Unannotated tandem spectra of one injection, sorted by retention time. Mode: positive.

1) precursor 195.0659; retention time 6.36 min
70.0257	9
83.0237	4
98.0271	5
109.0078	4
110.0383	21
111.0284	3
123.0136	11
138.0380	100
139.0392	4
153.0395	3
154.0475	4
195.0658	27

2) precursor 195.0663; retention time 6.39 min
70.0261	3
83.0233	13
110.0386	34
111.0235	3
123.0121	5
125.0427	4
138.0378	100
195.0667	27

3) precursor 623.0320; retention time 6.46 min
269.9200	5
287.9340	6
289.9274	10
290.9158	6
311.9359	5
329.9470	5
331.9422	15
333.9419	6
351.9506	9
353.9445	8
393.9618	22
395.9562	5
413.9692	15
415.9672	16
455.9827	23
457.9806	7
475.9897	23
477.9837	39
540.0046	100
541.0050	11
558.0131	31
623.0312	77

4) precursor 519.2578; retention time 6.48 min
104.9594	5
123.0870	18
172.9542	3
184.8655	12
378.3256	3
380.3472	3
444.3756	9
445.3747	3
517.3282	8
517.4714	8
519.2582	100

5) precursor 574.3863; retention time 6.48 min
116.0382	2
123.0878	3
138.0372	2
183.1264	5
184.8653	3
188.9462	2
211.1252	7
212.1249	1
214.9446	2
223.1346	11
226.8560	2
228.9640	2
229.1379	2
251.1324	10
252.1367	2
252.8571	2
326.1967	6
461.2767	2
519.2628	2
553.8582	2
572.0348	1
574.3850	100

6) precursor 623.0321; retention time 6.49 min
269.9203	7
287.9328	5
289.9316	10
290.9148	5
291.9252	5
331.9429	15
333.9399	5
351.9502	8
353.9489	5
373.9557	4
393.9619	22
395.9586	5
413.9702	12
415.9663	14
455.9809	22
457.9773	7
475.9899	23
477.9845	35
540.0034	100
541.0063	10
558.0150	31
623.0307	74

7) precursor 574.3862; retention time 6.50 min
104.9592	2
110.0396	3
116.0391	2
172.9580	2
183.1258	6
184.1281	2
186.9745	2
200.9332	2
211.1228	9
214.9458	3
215.1452	1
223.1361	9
228.9632	2
229.1323	2
251.1330	7
252.1370	2
326.1956	5
461.2771	3
519.2630	2
571.4229	4
572.0235	2
574.3853	100

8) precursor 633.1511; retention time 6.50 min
186.9715	2
191.0431	2
200.9310	3
214.9445	2
223.0434	2
284.9954	3
286.9937	2
299.0490	3
329.2310	3
355.0619	2
356.0665	3
357.0591	2
361.0170	1
519.2582	2
631.4521	2
633.1518	100

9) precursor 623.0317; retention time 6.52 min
287.9331	5
289.9294	6
311.9354	5
329.9469	5
331.9428	14
333.9363	6
349.9557	5
351.9496	12
373.9542	6
393.9618	24
395.9604	6
413.9685	18
415.9652	13
455.9814	21
457.9790	7
475.9883	20
477.9861	36
478.9816	5
540.0029	100
541.0072	10
558.0149	35
623.0309	86

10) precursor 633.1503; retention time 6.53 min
120.0552	2
184.8657	4
214.9494	3
223.0462	2
225.0260	3
284.9952	4
286.9892	3
299.0493	7
300.0553	3
329.2305	13
330.2362	5
355.0624	3
356.0632	3
357.0578	8
361.0205	2
376.1787	3
631.3207	3
631.4705	2
633.1499	100

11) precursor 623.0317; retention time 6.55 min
269.9216	5
287.9356	4
289.9297	8
329.9464	4
331.9440	15
333.9388	4
351.9490	10
353.9446	5
373.9557	5
391.9683	4
393.9624	23
395.9584	5
413.9685	12
415.9655	14
455.9820	21
457.9774	7
475.9877	23
477.9843	39
540.0045	100
541.0048	10
558.0167	31
623.0316	80

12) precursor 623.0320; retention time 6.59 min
287.9317	6
289.9297	8
290.9132	5
291.9270	5
331.9431	13
351.9487	8
352.9339	5
353.9440	6
373.9574	5
393.9622	23
395.9608	6
413.9711	12
415.9655	13
455.9811	22
457.9796	7
475.9876	23
477.9862	39
540.0021	100
541.0074	11
558.0161	31
620.4089	10
623.0318	80

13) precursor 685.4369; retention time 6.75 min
104.9600	1
120.9349	1
163.9844	2
172.9549	1
214.9497	1
228.9632	1
230.0928	1
243.1146	1
295.0970	1
519.2593	1
520.2574	1
545.4479	1
643.4291	1
683.4635	3
685.4371	100

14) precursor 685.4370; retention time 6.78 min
97.0666	1
144.0377	1
163.9796	1
184.8638	1
186.9743	1
200.9325	1
214.9478	1
230.1020	1
243.1180	1
246.9416	1
421.1259	1
519.2606	2
523.4648	1
545.4474	1
683.4570	1
685.4361	100

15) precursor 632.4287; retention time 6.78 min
104.9610	2
184.8654	2
186.9722	2
214.9497	3
228.9604	1
254.9699	1
271.1015	1
336.3514	2
503.4148	1
629.4696	2
632.4296	100

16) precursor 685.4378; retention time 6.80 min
120.9355	1
163.9802	1
184.8675	1
214.9481	1
230.0970	1
266.8744	1
267.0999	1
346.7804	1
356.2123	1
421.1269	2
519.2540	2
520.2621	1
523.4726	1
524.4645	1
619.4325	1
683.4642	2
685.4366	100

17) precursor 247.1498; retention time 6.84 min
83.0268	3
107.0277	3
120.0488	3
124.0568	100
125.0586	9
148.0607	27
154.0487	3
165.0894	12
189.0885	4

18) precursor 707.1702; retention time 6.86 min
184.8677	1
186.9783	2
188.9477	1
214.9461	2
225.0237	1
228.9641	2
240.9486	2
299.0504	1
300.0526	1
341.0092	1
346.7881	1
357.0555	2
358.0610	2
359.0378	1
361.0163	1
371.0913	1
428.2168	3
495.2621	1
551.3355	2
607.3892	1
705.5383	1
707.1701	100

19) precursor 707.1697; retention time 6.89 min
167.0400	2
172.9575	2
184.8659	2
186.9757	1
216.8997	2
228.9651	2
230.9193	2
281.0318	2
301.0440	2
350.9341	1
356.0566	1
357.0545	2
360.0157	2
428.2035	2
495.2653	2
496.2646	2
551.3329	3
663.4661	1
704.3792	2
705.4639	3
705.5468	2
707.1701	100

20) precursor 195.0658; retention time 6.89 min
83.0225	8
98.0259	10
109.0074	6
110.0400	29
123.0129	13
138.0373	100
139.0403	8
154.0461	5
195.0675	22

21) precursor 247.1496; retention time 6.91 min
80.9115	3
83.0236	11
107.0287	7
120.0507	4
124.0568	100
125.0585	3
148.0605	27
165.0876	11
184.8669	4

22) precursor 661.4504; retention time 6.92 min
172.9561	2
184.8648	3
188.9454	2
214.9506	4
228.9635	3
240.9492	3
245.0962	4
247.1023	2
443.2999	3
495.2605	7
496.2624	4
519.2554	3
523.4731	2
524.4908	2
551.3271	4
607.3892	3
658.4750	2
659.3226	2
659.5126	3
661.4510	100

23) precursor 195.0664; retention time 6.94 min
98.0265	8
109.0064	6
110.0391	28
123.0157	6
138.0382	100
154.0483	5
195.0646	34

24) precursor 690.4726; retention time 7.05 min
172.9578	3
186.9722	4
214.9496	8
228.9661	2
240.9472	2
254.9650	3
519.2479	2
686.4474	14
687.4422	64
688.4463	16
688.5506	2
688.5964	2
690.4731	100

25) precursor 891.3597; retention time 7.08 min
214.9563	1
228.9638	2
383.2164	2
415.1321	4
416.1422	1
499.1896	1
519.2660	1
891.3583	100

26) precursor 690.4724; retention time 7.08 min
90.9401	4
104.9612	4
186.9733	4
200.9309	6
228.9604	7
240.9482	5
254.9667	5
519.2532	5
686.4387	21
687.4418	100
687.5664	7
688.4465	28
688.5544	4
690.4708	95

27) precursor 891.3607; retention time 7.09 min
158.9414	1
184.8659	1
226.9322	1
240.9489	1
383.2214	2
415.1364	6
416.1378	1
499.1941	1
519.2606	1
847.3402	1
889.0898	1
891.3593	100

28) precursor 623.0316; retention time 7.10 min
125.9603	5
167.9766	6
184.8644	6
186.9702	5
269.9217	5
289.9316	10
331.9416	14
349.9549	5
351.9512	6
353.9461	5
393.9616	25
395.9528	5
413.9718	16
415.9637	12
455.9851	20
457.9778	7
475.9890	31
477.9837	30
540.0035	100
541.0051	9
558.0112	36
623.0312	77

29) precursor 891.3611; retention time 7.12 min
383.2148	1
415.1339	5
416.1369	2
499.1957	2
627.3505	1
891.3585	100

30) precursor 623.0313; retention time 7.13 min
104.9588	5
184.8662	6
214.9488	6
289.9312	10
329.9475	5
331.9453	13
351.9535	8
353.9447	5
373.9514	5
393.9607	25
413.9685	15
415.9623	11
455.9827	22
457.9750	6
475.9877	24
477.9858	41
540.0027	100
541.0114	9
542.0118	6
558.0151	32
621.4273	5
623.0314	73

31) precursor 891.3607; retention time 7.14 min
226.9364	1
361.9300	1
415.1358	4
416.1382	1
499.1927	2
519.2566	1
627.3463	1
891.3591	100

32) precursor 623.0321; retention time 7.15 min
104.9579	5
125.9622	7
184.8666	7
214.9494	5
245.9172	5
287.9337	5
331.9430	10
349.9613	6
351.9478	20
373.9517	8
393.9630	24
413.9658	13
415.9656	12
455.9813	23
475.9872	21
477.9829	37
540.0026	100
541.0013	10
558.0145	30
559.0143	6
621.4333	10
623.0305	81

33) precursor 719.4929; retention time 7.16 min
90.9406	3
126.0268	3
158.9388	3
162.0496	6
186.9737	4
214.9482	5
226.9303	3
228.9712	3
397.2617	3
519.2524	5
520.2628	3
587.5512	3
588.5496	3
655.2272	3
685.4291	4
717.4730	5
719.4917	100

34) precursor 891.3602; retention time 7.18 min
229.1348	6
240.9514	5
254.9689	7
351.2144	4
383.2214	12
415.1324	6
891.3586	100

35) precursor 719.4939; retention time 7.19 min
158.9430	3
172.9576	4
194.9805	4
214.9449	8
226.9328	3
228.9650	6
240.9481	5
268.9881	3
459.2044	6
485.1204	3
519.2549	3
587.5428	3
717.3896	3
719.4911	100

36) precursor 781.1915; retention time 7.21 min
90.9404	2
116.1142	2
172.9545	3
186.9722	3
228.9637	3
254.9646	4
299.0707	2
355.0634	2
356.0579	2
357.0605	4
359.0264	3
371.0935	2
587.5396	2
738.7580	4
739.0078	4
748.5237	6
749.5123	3
753.0168	3
767.5197	2
781.1904	100

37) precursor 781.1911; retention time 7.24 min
214.9486	3
228.9609	4
254.9660	4
287.0058	4
299.0415	4
468.9840	4
738.5097	4
739.0080	3
739.5124	4
748.5117	8
749.0172	8
768.0374	4
778.5260	5
779.4546	5
779.5134	4
781.1899	100

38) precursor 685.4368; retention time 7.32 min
128.9234	1
172.9571	1
184.8661	1
214.9466	1
228.9639	1
519.2604	1
685.4375	100

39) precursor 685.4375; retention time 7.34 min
104.9578	1
184.8661	1
240.9474	1
268.9838	1
519.2547	1
520.2595	1
685.4367	100

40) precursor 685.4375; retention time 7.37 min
104.9598	1
223.0465	1
519.2579	1
685.4370	100

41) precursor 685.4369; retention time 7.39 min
172.9551	1
184.8673	1
186.9731	1
214.9490	1
254.9639	1
519.2534	1
683.4342	1
685.4363	100

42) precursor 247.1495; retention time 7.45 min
83.0209	5
107.0289	9
124.0572	100
125.0623	13
148.0609	22
165.0888	12
189.0926	4

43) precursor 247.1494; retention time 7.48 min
83.0232	6
107.0277	16
124.0565	100
148.0606	36
165.0895	12
189.0894	4

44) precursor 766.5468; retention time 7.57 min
102.0942	9
138.0280	6
168.0429	3
172.9547	3
204.0679	2
240.9473	3
254.9684	5
510.3036	3
519.2646	3
524.3163	30
525.3198	6
526.3225	3
685.4370	15
686.4451	8
700.4149	2
753.0268	3
753.2667	4
764.0167	5
764.2705	5
764.5231	5
765.0273	6
766.5456	100

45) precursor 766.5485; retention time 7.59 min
101.0369	3
102.0950	10
138.0261	3
186.9718	4
228.9649	3
519.2572	3
524.3187	21
525.3172	6
538.3415	3
685.4383	25
686.4402	9
687.4395	4
738.5054	3
753.0283	4
753.2704	3
753.5268	3
764.0199	3
764.2786	5
764.5286	9
764.7623	3
765.0333	3
766.5476	100

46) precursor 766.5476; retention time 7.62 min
102.0932	15
126.0259	4
138.0277	7
168.0424	5
172.9572	6
214.9488	5
226.0508	4
268.9799	3
519.2655	5
524.3148	22
525.3189	7
526.3299	4
685.4379	37
686.4409	16
753.0200	5
753.2690	10
763.6055	4
764.0312	11
764.2734	9
764.5219	10
765.0306	5
766.5473	100

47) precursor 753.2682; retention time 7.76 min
88.0772	21
172.9559	6
176.0428	6
186.0571	7
204.0676	12
214.9484	6
228.9680	8
240.9507	6
254.9672	9
519.2598	22
520.2606	6
583.8920	6
685.4371	100
686.4415	52
687.4490	9
691.5148	10
728.4969	6
738.5153	14
738.7543	31
739.0083	19
739.2569	17
753.2719	75

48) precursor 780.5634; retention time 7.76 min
116.1118	5
126.0237	2
138.0257	4
168.0398	2
172.9577	2
186.0511	2
186.9696	2
214.9474	2
226.0482	3
254.9656	2
268.9837	2
284.0962	2
524.3198	17
525.3193	6
538.3373	8
539.3390	5
629.3703	3
630.3825	2
647.3699	4
764.2735	4
767.7841	2
780.5621	100

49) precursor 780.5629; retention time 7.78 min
116.1121	2
126.0242	3
138.0258	3
168.0405	3
186.0527	2
186.9746	2
204.0634	1
226.0458	1
254.9662	2
284.0982	2
524.3158	17
525.3222	5
526.3224	1
538.3311	10
539.3351	4
647.3588	2
738.7593	2
764.2826	2
778.5286	2
778.7836	2
779.0374	1
780.5619	100

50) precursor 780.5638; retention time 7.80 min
116.1133	2
118.0932	2
138.0277	5
168.0411	2
172.9549	2
186.0542	2
204.0632	3
214.9491	2
226.0500	2
228.9626	2
240.9525	2
524.3185	14
525.3181	7
526.3223	1
538.3306	13
539.3301	2
647.3565	2
738.7598	2
739.0067	1
764.0239	1
778.7888	1
780.5631	100

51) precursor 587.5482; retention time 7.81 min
90.9427	2
104.9590	4
158.9363	1
172.9546	3
184.8668	3
186.9711	5
228.9641	2
240.9493	1
254.9655	1
301.1649	1
418.2428	2
514.4483	2
519.2569	37
520.2593	14
521.2606	3
522.2753	1
584.3738	1
585.4449	7
585.5390	4
587.5477	100

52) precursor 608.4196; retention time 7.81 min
90.9410	2
104.9604	6
156.9704	2
172.9554	2
175.0120	1
184.8644	4
186.9728	3
198.9781	1
214.9507	2
240.9503	1
254.9725	3
310.3001	1
323.1421	2
471.3087	1
605.4218	1
606.4694	1
608.4208	100

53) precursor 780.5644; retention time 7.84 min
104.9614	1
116.1122	2
126.0253	3
138.0273	3
144.0382	1
168.0428	3
172.9554	2
186.0542	2
204.0686	2
226.0501	1
240.9487	1
244.0654	1
284.0963	1
524.3183	19
525.3206	5
526.3305	1
538.3342	10
539.3376	4
738.7599	2
778.5226	1
779.0361	1
780.5646	100

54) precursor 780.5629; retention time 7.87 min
116.1109	3
126.0233	3
138.0270	5
144.0394	2
168.0402	4
186.9697	1
214.9474	2
226.0488	4
254.9652	2
313.2617	2
524.3157	17
525.3196	4
526.3163	1
538.3328	10
539.3335	5
738.5039	2
738.7617	2
764.2854	1
764.5182	1
778.5269	2
778.7867	1
780.5636	100

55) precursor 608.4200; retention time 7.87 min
104.9586	5
132.9596	1
172.9564	4
175.0124	2
184.8661	1
186.9753	2
214.9498	2
240.9486	2
253.8598	1
254.9631	1
266.8781	1
295.1353	1
323.1426	2
605.4309	2
605.5381	2
606.3915	1
608.4203	100

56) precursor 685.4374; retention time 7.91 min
104.9586	1
519.2592	1
683.4357	1
685.4375	100

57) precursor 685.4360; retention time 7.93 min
104.9614	1
186.9722	1
254.9659	1
519.2598	1
685.4364	100

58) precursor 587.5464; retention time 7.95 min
104.9589	5
166.9840	1
172.9569	5
176.0444	1
184.8634	2
186.9716	3
268.9793	1
271.1146	2
437.1953	2
485.3575	1
486.3654	1
514.4458	1
519.2573	38
520.2585	16
521.2665	2
584.5993	2
585.4462	22
585.5231	5
587.5473	100

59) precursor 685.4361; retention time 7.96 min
104.9577	1
519.2562	1
685.4358	100

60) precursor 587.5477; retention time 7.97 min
90.9398	2
104.9597	6
132.9604	2
172.9547	4
176.0406	2
184.8667	2
186.9721	7
228.9623	2
288.9869	2
299.1080	2
514.4570	2
519.2556	56
520.2635	13
521.2650	4
584.4927	2
585.4451	19
585.5281	3
587.5463	100

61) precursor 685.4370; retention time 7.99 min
519.2558	1
685.4363	100

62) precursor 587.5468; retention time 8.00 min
90.9419	4
104.9583	6
123.0871	1
153.0251	1
172.9549	6
175.0112	2
186.9736	4
214.9456	1
240.9521	2
365.1633	1
485.3597	2
519.2582	39
520.2614	10
521.2635	4
584.4841	1
585.4462	16
585.5309	2
587.5461	100

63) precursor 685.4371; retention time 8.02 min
186.9747	1
519.2554	1
685.4366	100

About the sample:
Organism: Paenibacillus
Acquired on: impact HD
Preparation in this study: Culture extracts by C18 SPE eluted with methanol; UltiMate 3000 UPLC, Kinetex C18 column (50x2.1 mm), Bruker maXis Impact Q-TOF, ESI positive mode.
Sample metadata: time: 48 h; material: bacterial culture extract; medium: BHI; treatment: no additive
Study: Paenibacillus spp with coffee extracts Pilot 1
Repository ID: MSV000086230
